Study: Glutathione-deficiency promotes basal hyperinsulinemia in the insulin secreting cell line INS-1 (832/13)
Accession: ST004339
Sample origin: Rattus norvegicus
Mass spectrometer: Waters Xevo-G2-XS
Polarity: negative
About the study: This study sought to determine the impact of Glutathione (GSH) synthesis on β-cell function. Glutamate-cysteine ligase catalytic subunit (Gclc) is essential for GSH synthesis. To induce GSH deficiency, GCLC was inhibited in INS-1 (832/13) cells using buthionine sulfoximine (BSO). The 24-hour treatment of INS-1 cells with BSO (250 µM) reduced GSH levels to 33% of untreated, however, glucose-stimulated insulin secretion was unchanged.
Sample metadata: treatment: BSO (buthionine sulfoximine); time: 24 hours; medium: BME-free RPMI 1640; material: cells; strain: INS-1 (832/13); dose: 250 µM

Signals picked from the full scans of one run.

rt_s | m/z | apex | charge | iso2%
466 | 218.945 | 3.0e4 | - | -
466 | 708.335 | 1.5e4 | 2 | -
466 | 625.935 | 1.1e4 | 1 | 19
466 | 341.917 | 1.1e4 | - | -
466 | 708.087 | 9.3e3 | 2 | -
466 | 503.993 | 5.5e3 | - | -
466 | 336.927 | 5.3e3 | - | -
467 | 587.976 | 8.4e4 | 1 | 18
467 | 1012.986 | 5.5e4 | 1 | 7
467 | 1034.961 | 2.9e4 | 1 | 17
467 | 134.046 | 1.8e4 | 1 | -
467 | 482.971 | 8.5e3 | - | -
467 | 311.167 | 8.5e3 | - | -
467 | 392.902 | 7.1e3 | - | -
467 | 994.941 | 6.6e3 | 2 | -
467 | 585.957 | 6.6e3 | - | -
467 | 573.961 | 6.4e3 | - | -
467 | 559.906 | 6.4e3 | - | -
467 | 543.939 | 5.4e3 | 1 | -
467 | 352.923 | 8.4e4 | - | -
467 | 507.619 | 6.9e4 | - | -
467 | 516.971 | 5.6e4 | 1 | -
467 | 487.976 | 5.1e4 | 1 | -
467 | 370.933 | 4.5e4 | - | -
467 | 263.475 | 4.4e4 | 2 | -
467 | 158.924 | 3.8e4 | - | -
467 | 426.229 | 2.3e4 | - | -
467 | 176.934 | 2.2e4 | - | -
467 | 639.551 | 2.1e4 | - | -
467 | 639.299 | 1.8e4 | 2 | -
467 | 517.470 | 1.6e4 | 2 | -
467 | 510.370 | 1.1e4 | - | -
467 | 270.918 | 8.9e3 | - | -
467 | 272.958 | 8.5e3 | - | -
467 | 264.473 | 7.8e3 | - | -
467 | 607.919 | 6.4e3 | 1 | -
467 | 529.956 | 5.8e3 | - | -
467 | 312.463 | 5.3e3 | 2 | -
467 | 532.446 | 5.3e3 | 2 | -
467 | 325.183 | 2.8e4 | 1 | 6
467 | 201.025 | 2.6e4 | 1 | 15
467 | 990.153 | 1.4e4 | 3 | -
467 | 256.899 | 1.1e4 | - | -
467 | 1138.538 | 7.5e3 | 2 | -
467 | 231.976 | 5.7e3 | - | -
468 | 402.010 | 6.1e4 | - | -
468 | 248.957 | 2.7e4 | - | -
468 | 621.544 | 9.3e3 | 2 | -
468 | 437.140 | 5.7e3 | 1 | -
468 | 565.953 | 3.4e4 | 1 | 7
468 | 96.961 | 1.8e4 | - | -
468 | 621.793 | 1.2e4 | 2 | -
468 | 830.728 | 5.9e3 | - | -
468 | 1153.535 | 2.3e4 | 2 | -
468 | 768.686 | 7.4e3 | 3 | -
468 | 549.949 | 6.2e3 | 1 | -
468 | 398.943 | 5.4e3 | - | -
468 | 386.927 | 1.4e4 | - | -
468 | 236.901 | 5.8e3 | 1 | -
469 | 387.105 | 7.2e4 | 1 | -
469 | 241.013 | 3.4e4 | - | -
469 | 320.978 | 1.0e4 | - | -
469 | 329.097 | 8.9e3 | - | -
469 | 416.964 | 8.7e3 | - | -
469 | 339.323 | 6.7e3 | - | -
469 | 436.003 | 5.4e3 | - | -
469 | 373.087 | 1.8e4 | 1 | -
469 | 813.400 | 1.3e4 | 2 | -
469 | 579.269 | 6.0e4 | - | -
469 | 391.099 | 4.7e4 | 1 | 4
469 | 813.649 | 2.4e4 | 2 | -
469 | 620.052 | 2.1e4 | 1 | -
469 | 788.846 | 1.5e4 | 2 | -
469 | 347.108 | 1.4e4 | 1 | -
469 | 421.056 | 8.8e3 | 1 | -
469 | 802.191 | 7.8e3 | - | -
469 | 136.963 | 7.5e3 | - | -
469 | 650.719 | 6.9e3 | - | -
469 | 1187.103 | 5.6e3 | - | -
469 | 650.916 | 5.3e3 | - | -
470 | 423.334 | 1.5e4 | - | -
470 | 762.279 | 1.3e4 | 1 | -
470 | 610.111 | 9.5e3 | - | -
470 | 802.368 | 6.9e3 | 3 | -
470 | 303.082 | 6.4e3 | - | -
470 | 814.396 | 5.6e3 | - | -
470 | 191.270 | 1.1e4 | - | -
470 | 494.158 | 6.1e3 | - | -
470 | 464.115 | 5.3e3 | - | -
470 | 702.070 | 1.3e4 | 1 | 21
470 | 273.002 | 8.6e3 | - | -
470 | 349.053 | 7.3e3 | - | -
471 | 308.098 | 3.2e4 | 1 | -
471 | 469.202 | 3.0e4 | 1 | -
471 | 477.189 | 2.3e4 | - | -
471 | 1044.166 | 1.5e4 | 3 | -
471 | 866.744 | 1.2e4 | 3 | -
471 | 404.127 | 1.2e4 | - | -
471 | 237.090 | 8.2e3 | - | -
471 | 401.068 | 6.0e3 | - | -
